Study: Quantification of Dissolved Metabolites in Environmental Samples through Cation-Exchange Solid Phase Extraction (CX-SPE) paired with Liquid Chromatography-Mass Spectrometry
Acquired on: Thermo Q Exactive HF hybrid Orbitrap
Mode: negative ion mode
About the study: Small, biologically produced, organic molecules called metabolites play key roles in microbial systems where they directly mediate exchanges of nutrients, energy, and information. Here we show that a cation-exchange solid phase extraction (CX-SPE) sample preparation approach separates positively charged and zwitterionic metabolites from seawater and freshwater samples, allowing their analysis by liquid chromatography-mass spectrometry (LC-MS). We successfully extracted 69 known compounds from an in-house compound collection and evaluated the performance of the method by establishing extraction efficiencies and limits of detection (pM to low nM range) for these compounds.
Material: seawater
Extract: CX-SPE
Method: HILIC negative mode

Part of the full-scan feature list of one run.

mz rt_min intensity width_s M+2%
259.119 1.80 4.6e4 7 -
196.025 1.82 1.8e5 9 -
188.057 1.82 8.2e4 13 -
260.130 1.82 7.9e4 19 -
127.014 1.82 7.7e4 7 -
181.086 1.82 6.3e4 17 -
161.060 1.82 4.7e4 19 -
228.051 1.82 4.5e4 6 -
229.085 1.82 4.3e4 9 -
93.045 1.82 4.2e4 7 -
222.078 1.82 4.1e4 6 -
107.024 1.83 2.9e5 6 -
108.056 1.83 2.8e5 5 -
162.067 1.83 2.6e5 6 -
175.062 1.83 2.5e5 6 -
123.067 1.83 2.5e5 5 -
144.056 1.83 2.5e5 6 -
173.083 1.83 2.4e5 5 -
172.062 1.83 2.3e5 6 -
189.078 1.83 2.3e5 5 -
90.009 1.83 2.2e5 8 -
146.072 1.83 2.2e5 6 -
149.046 1.83 2.2e5 6 -
134.071 1.83 2.1e5 6 -
135.067 1.83 2.0e5 7 -
162.078 1.83 2.0e5 6 -
97.040 1.83 2.0e5 6 -
161.083 1.83 2.0e5 5 -
108.019 1.83 1.9e5 4 -
121.040 1.83 1.9e5 6 -
116.024 1.83 1.8e5 6 -
69.008 1.83 1.7e5 5 -
104.024 1.83 1.5e5 6 -
196.061 1.83 1.5e5 5 -
190.073 1.83 1.4e5 6 -
161.046 1.83 1.3e5 8 -
160.062 1.83 1.2e5 6 -
125.035 1.83 1.2e5 5 -
118.029 1.83 1.2e5 7 -
133.040 1.83 1.2e5 5 -
165.077 1.83 1.2e5 13 -
94.029 1.83 1.1e5 5 -
94.040 1.83 1.1e5 4 -
204.089 1.83 1.0e5 5 -
187.040 1.83 1.0e5 6 -
148.062 1.83 9.9e4 7 -
156.056 1.83 9.8e4 6 -
98.035 1.83 9.7e4 6 -
158.046 1.83 9.6e4 6 -
164.082 1.83 9.3e4 7 -
137.046 1.83 8.5e4 7 -
191.094 1.83 8.4e4 10 -
276.918 1.83 8.1e4 5 -
84.044 1.83 8.0e4 7 -
175.097 1.83 7.8e4 12 -
95.060 1.83 7.8e4 20 -
255.100 1.83 7.7e4 4 -
140.046 1.83 7.5e4 5 -
237.090 1.83 7.4e4 10 -
152.046 1.83 7.4e4 7 -
115.029 1.83 7.1e4 6 -
378.146 1.83 7.0e4 25 -
135.030 1.83 6.8e4 9 -
120.019 1.83 6.6e4 14 -
197.082 1.83 6.6e4 12 -
123.019 1.83 6.5e4 9 -
150.030 1.83 6.4e4 7 -
278.916 1.83 6.2e4 7 -
239.106 1.83 5.8e4 10 -
138.030 1.83 5.8e4 6 -
147.031 1.83 5.8e4 6 -
93.018 1.83 5.2e4 6 -
189.055 1.83 4.6e4 8 -
208.043 1.83 4.6e4 7 -
193.073 1.83 4.1e4 8 -
117.928 1.83 3.9e4 14 -
125.071 1.83 3.8e4 4 -
101.035 1.83 3.7e4 6 -
185.027 1.85 2.1e5 7 -
184.062 1.85 1.7e5 6 -
216.089 1.85 1.6e5 5 -
201.078 1.85 1.5e5 6 -
210.078 1.85 1.4e5 10 -
241.037 1.85 1.2e5 6 -
174.067 1.85 9.2e4 6 -
158.072 1.85 8.5e4 5 -
227.105 1.85 7.5e4 6 -
164.046 1.85 7.5e4 8 -
199.073 1.85 7.1e4 5 -
211.074 1.85 7.1e4 8 -
117.045 1.85 6.6e4 6 -
176.082 1.85 6.3e4 6 -
243.100 1.85 6.1e4 5 -
155.035 1.85 5.8e4 8 -
129.030 1.85 5.7e4 15 -
139.076 1.85 5.6e4 11 -
179.057 1.85 5.5e4 7 -
154.062 1.85 3.9e4 6 -
180.077 1.85 3.8e4 6 -
218.105 1.85 3.7e4 8 -
